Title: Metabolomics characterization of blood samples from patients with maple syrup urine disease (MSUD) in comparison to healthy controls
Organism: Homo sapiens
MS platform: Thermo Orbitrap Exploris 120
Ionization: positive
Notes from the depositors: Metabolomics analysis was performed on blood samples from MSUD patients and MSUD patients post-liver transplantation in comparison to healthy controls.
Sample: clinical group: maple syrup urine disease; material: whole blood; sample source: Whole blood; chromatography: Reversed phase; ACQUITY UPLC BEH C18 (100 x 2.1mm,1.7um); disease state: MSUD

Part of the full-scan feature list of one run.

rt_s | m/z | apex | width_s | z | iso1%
216 | 86.953 | 2.1e6 | 2 | - | -
217 | 766.539 | 6.4e6 | 1 | 1 | 51
217 | 782.570 | 6.4e7 | 2 | 1 | 49
217 | 758.570 | 3.2e7 | 2 | 1 | 47
217 | 703.575 | 1.8e7 | 1 | 1 | 44
217 | 808.586 | 1.4e7 | 1 | 1 | 49
217 | 806.570 | 1.3e7 | 2 | 1 | 53
217 | 804.552 | 1.3e7 | 3 | 1 | 55
217 | 760.586 | 1.2e7 | 2 | 1 | 41
217 | 780.553 | 9.5e6 | 2 | 1 | 53
217 | 524.371 | 9.3e6 | 1 | 1 | 29
217 | 701.560 | 7.9e6 | 1 | 1 | 40
217 | 786.602 | 6.4e6 | 2 | 1 | 49
217 | 675.544 | 5.8e6 | 1 | 1 | 39
217 | 740.523 | 5.4e6 | 1 | 1 | 44
217 | 756.554 | 5.3e6 | 1 | 1 | 50
217 | 764.523 | 4.7e6 | 1 | 1 | 49
217 | 725.558 | 3.9e6 | 1 | 1 | 40
217 | 830.569 | 2.5e6 | 2 | 1 | 46
217 | 546.353 | 2.4e6 | 1 | 1 | 29
217 | 828.552 | 2.3e6 | 2 | 1 | 57
217 | 744.555 | 2.1e6 | 1 | 1 | 46
217 | 202.078 | 2.0e6 | 19 | - | -
217 | 730.539 | 1.9e6 | 1 | 1 | 37
217 | 729.591 | 1.9e6 | 1 | 1 | 44
217 | 673.528 | 1.9e6 | 1 | 1 | 29
217 | 718.539 | 1.9e6 | 1 | 1 | 39
217 | 742.540 | 1.7e6 | 1 | 1 | 41
217 | 748.528 | 1.7e6 | 1 | 1 | 48
217 | 790.540 | 1.7e6 | 1 | 1 | 54
217 | 723.542 | 1.7e6 | 1 | 1 | 38
217 | 118.086 | 1.6e6 | 1 | - | -
217 | 84.286 | 1.6e6 | 2 | - | -
217 | 689.560 | 1.6e6 | 1 | 1 | 41
217 | 793.560 | 1.6e6 | 5 | 1 | 64
217 | 87.064 | 1.6e6 | 2 | - | -
217 | 750.545 | 1.5e6 | 1 | 1 | 53
217 | 496.340 | 8.4e6 | 1 | 1 | 27
217 | 226.951 | 4.1e6 | 1 | 1 | 3
217 | 518.322 | 2.2e6 | 1 | 1 | 28
217 | 454.293 | 2.0e6 | 1 | 1 | 26
217 | 90.977 | 1.7e6 | 1 | - | -
217 | 480.309 | 1.6e6 | 1 | 1 | 26
218 | 145.170 | 4.2e6 | 1 | 1 | 7
218 | 111.020 | 1.3e7 | 1 | - | -
218 | 112.018 | 4.9e6 | 1 | - | -
218 | 526.314 | 3.8e6 | 1 | 1 | 24
218 | 223.988 | 2.2e6 | 3 | - | -
218 | 117.139 | 1.6e6 | 1 | - | -
218 | 102.034 | 8.4e6 | 1 | - | -
218 | 111.020 | 9.2e7 | 2 | - | -
219 | 184.986 | 1.6e7 | 2 | 1 | 4
219 | 89.507 | 1.0e7 | 2 | - | -
219 | 90.507 | 9.0e6 | 2 | - | -
219 | 182.985 | 8.3e6 | 2 | 1 | 5
219 | 111.522 | 8.0e6 | 2 | - | -
219 | 82.537 | 7.0e6 | 2 | - | -
219 | 100.510 | 6.9e6 | 2 | - | -
219 | 207.018 | 5.4e6 | 2 | 1 | 7
219 | 112.520 | 3.4e6 | 2 | - | -
219 | 141.959 | 2.9e6 | 2 | - | -
219 | 91.505 | 2.8e6 | 2 | - | -
219 | 110.522 | 2.5e6 | 3 | - | -
219 | 151.035 | 2.2e6 | 2 | 1 | 11
219 | 111.519 | 2.1e6 | 2 | - | -
219 | 165.991 | 1.9e6 | 2 | - | -
219 | 73.532 | 1.8e6 | 1 | - | -
219 | 140.996 | 1.7e6 | 2 | - | -
219 | 95.044 | 1.7e6 | 2 | - | -
219 | 112.518 | 1.6e6 | 2 | - | -
219 | 111.020 | 9.0e7 | 2 | - | -
219 | 112.018 | 3.6e7 | 2 | - | -
219 | 110.020 | 2.8e7 | 1 | 1 | 1
219 | 99.512 | 1.9e7 | 2 | - | -
219 | 98.512 | 1.6e7 | 3 | - | -
219 | 94.045 | 1.4e7 | 2 | - | -
219 | 81.521 | 1.2e7 | 1 | - | -
219 | 131.534 | 1.1e7 | 2 | - | -
219 | 167.013 | 8.2e6 | 2 | 1 | 4
219 | 139.988 | 7.4e6 | 2 | 1 | 3
219 | 122.547 | 6.9e6 | 2 | - | -
219 | 125.986 | 6.3e6 | 2 | - | -
219 | 154.990 | 5.9e6 | 3 | 1 | 5
219 | 113.017 | 4.8e6 | 2 | - | -
219 | 132.531 | 4.7e6 | 2 | - | -
219 | 113.964 | 3.0e6 | 3 | - | -
219 | 143.997 | 1.8e6 | 2 | - | -
219 | 115.964 | 1.8e6 | 2 | - | -
219 | 90.526 | 2.1e7 | 2 | - | -
219 | 102.536 | 3.7e6 | 2 | - | -
219 | 99.531 | 2.5e6 | 2 | - | -
219 | 109.023 | 1.6e6 | 3 | - | -
220 | 109.522 | 4.0e6 | 3 | - | -
220 | 98.014 | 2.8e6 | 3 | - | -
220 | 110.020 | 2.5e7 | 4 | 1 | 1
220 | 90.526 | 1.6e7 | 1 | - | -
220 | 102.034 | 4.3e7 | 3 | - | -
222 | 112.018 | 6.3e6 | 1 | - | -
222 | 98.512 | 5.8e6 | 2 | - | -
223 | 90.526 | 6.4e6 | 2 | - | -
225 | 90.526 | 5.6e6 | 2 | - | -
226 | 110.020 | 5.5e6 | 8 | - | -
227 | 111.020 | 7.6e6 | 1 | - | -
228 | 111.020 | 7.7e6 | 1 | - | -
229 | 346.009 | 4.1e6 | 26 | - | -
229 | 90.526 | 5.3e6 | 6 | - | -
231 | 202.078 | 1.5e6 | 24 | - | -
232 | 90.526 | 5.1e6 | 2 | - | -
234 | 102.034 | 5.1e6 | 1 | - | -
234 | 111.020 | 4.8e6 | 2 | - | -
234 | 90.526 | 4.6e6 | 1 | - | -
234 | 102.034 | 5.0e6 | 2 | - | -
234 | 81.521 | 1.8e6 | 2 | - | -
236 | 102.034 | 4.5e6 | 2 | - | -
236 | 111.020 | 3.9e6 | 4 | - | -
237 | 90.526 | 4.7e6 | 2 | - | -
237 | 111.020 | 4.3e6 | 3 | - | -
237 | 81.521 | 1.7e6 | 2 | - | -
238 | 102.034 | 4.0e6 | 2 | - | -
238 | 90.526 | 4.7e6 | 3 | - | -
238 | 236.930 | 1.5e6 | 29 | - | -
239 | 158.961 | 2.6e6 | 16 | - | -
239 | 102.034 | 3.7e6 | 2 | - | -
240 | 81.521 | 1.7e6 | 2 | - | -
240 | 98.512 | 2.3e6 | 4 | - | -
241 | 90.526 | 4.5e6 | 1 | - | -
243 | 111.020 | 2.2e6 | 4 | - | -
244 | 98.512 | 2.0e6 | 2 | - | -
244 | 90.526 | 4.7e6 | 1 | - | -
245 | 158.961 | 2.4e6 | 18 | - | -
245 | 98.512 | 1.9e6 | 2 | - | -
245 | 81.521 | 1.6e6 | 7 | - | -
247 | 90.526 | 4.7e6 | 3 | - | -
247 | 111.020 | 1.8e6 | 14 | - | -
249 | 90.526 | 4.5e6 | 1 | - | -
249 | 99.512 | 1.6e6 | 4 | - | -
251 | 98.512 | 1.7e6 | 4 | - | -
252 | 90.526 | 4.6e6 | 3 | - | -
252 | 99.512 | 1.5e6 | 2 | - | -
254 | 99.512 | 1.6e6 | 2 | - | -
255 | 90.526 | 4.5e6 | 3 | - | -
257 | 99.512 | 1.5e6 | 4 | - | -
257 | 98.512 | 1.5e6 | 2 | - | -
259 | 90.526 | 4.3e6 | 2 | - | -
260 | 99.512 | 1.6e6 | 2 | - | -
261 | 99.512 | 1.6e6 | 1 | - | -
261 | 90.526 | 4.3e6 | 5 | - | -
264 | 99.512 | 1.6e6 | 3 | - | -
266 | 99.512 | 1.7e6 | 1 | - | -
269 | 99.512 | 1.6e6 | 5 | - | -
271 | 79.018 | 1.5e6 | 7 | - | -
273 | 90.526 | 3.9e6 | 2 | - | -
273 | 79.018 | 1.5e6 | 2 | - | -
274 | 99.512 | 1.5e6 | 5 | - | -
276 | 90.526 | 3.7e6 | 3 | - | -
277 | 99.512 | 1.5e6 | 1 | - | -
278 | 99.512 | 1.6e6 | 3 | - | -
280 | 79.018 | 1.6e6 | 5 | - | -
281 | 79.018 | 1.6e6 | 1 | - | -
282 | 90.526 | 3.9e6 | 6 | - | -
282 | 99.512 | 1.6e6 | 4 | - | -
282 | 79.018 | 1.7e6 | 4 | - | -
283 | 90.526 | 3.4e6 | 1 | - | -
284 | 79.018 | 1.7e6 | 1 | - | -
286 | 79.018 | 1.7e6 | 2 | - | -
287 | 90.526 | 3.1e6 | 2 | - | -
288 | 79.018 | 1.8e6 | 2 | - | -
291 | 90.526 | 3.3e6 | 3 | - | -
291 | 79.018 | 1.9e6 | 3 | - | -
295 | 79.018 | 1.9e6 | 3 | - | -
295 | 79.018 | 1.9e6 | 1 | - | -
296 | 79.018 | 2.0e6 | 1 | - | -
299 | 90.526 | 2.9e6 | 1 | - | -
